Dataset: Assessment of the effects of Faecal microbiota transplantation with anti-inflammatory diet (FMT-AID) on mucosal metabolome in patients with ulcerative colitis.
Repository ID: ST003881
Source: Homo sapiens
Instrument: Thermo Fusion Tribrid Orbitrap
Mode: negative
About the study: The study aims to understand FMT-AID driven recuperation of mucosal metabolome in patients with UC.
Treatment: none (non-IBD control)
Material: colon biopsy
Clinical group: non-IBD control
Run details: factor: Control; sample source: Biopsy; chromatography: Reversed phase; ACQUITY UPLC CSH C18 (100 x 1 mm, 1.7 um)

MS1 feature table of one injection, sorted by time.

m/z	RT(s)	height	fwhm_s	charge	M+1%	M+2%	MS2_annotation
503.2376	587	1.3e5	7	-	-	-
498.2459	587	1.1e5	7	-	-	-
100.9335	589	1.0e6	12	-	-	-
249.1497	589	1.1e5	7	-	-	-
215.1653	591	1.3e6	7	1	13	-	C12H23O3-
267.1237	591	1.3e5	7	-	-	-
433.2346	592	8.7e5	7	1	23	-
267.1141	592	7.4e5	9	1	17	-	C16H15N2O2-
390.2399	592	5.1e5	7	1	21	-	C21H32N3O4-
554.3101	592	1.8e5	9	1	25	-
480.3097	594	4.4e6	29	1	25	-
333.2072	594	1.7e5	7	1	19	-
548.2972	594	1.7e5	27	1	23	-
387.2866	594	1.4e5	7	-	-	-
498.2897	594	9.7e4	80	1	32	-
403.1583	596	1.7e5	27	1	19	-
371.2205	596	1.1e5	30	-	-	-
303.2331	598	4.9e6	27	1	21	2	C20H32O2 [M-H]-
266.1036	598	1.8e6	9	1	13	-
556.3256	598	1.2e5	9	1	30	-
287.2230	600	2.4e5	7	-	-	-	C16H31O4-
482.3158	600	1.6e5	27	1	13	-
130.9440	601	1.5e6	57	-	-	-
100.9334	601	1.4e6	36	-	-	-
115.9205	601	1.3e6	25	-	-	-
311.2228	601	1.4e5	18	1	22	-
309.2072	601	1.3e5	9	1	19	-
328.7642	601	9.5e4	9	-	-	-
313.2385	603	3.0e5	9	1	20	-
277.1810	603	1.1e5	9	1	18	-	C17H25O3-
233.1548	605	8.6e5	7	1	16	-
279.1967	605	3.0e5	11	1	17	-
453.3335	605	1.5e5	7	1	24	-
275.1654	605	1.2e5	7	-	-	-
243.1967	607	4.2e5	9	1	14	-
277.1447	608	2.1e5	7	1	16	-
279.2331	608	2.0e5	25	1	20	-	C18H31O2-
343.2490	610	3.6e5	9	1	19	-	C19H35O5-
379.1579	610	1.0e5	25	-	-	-
221.1548	612	1.9e5	5	-	-	-
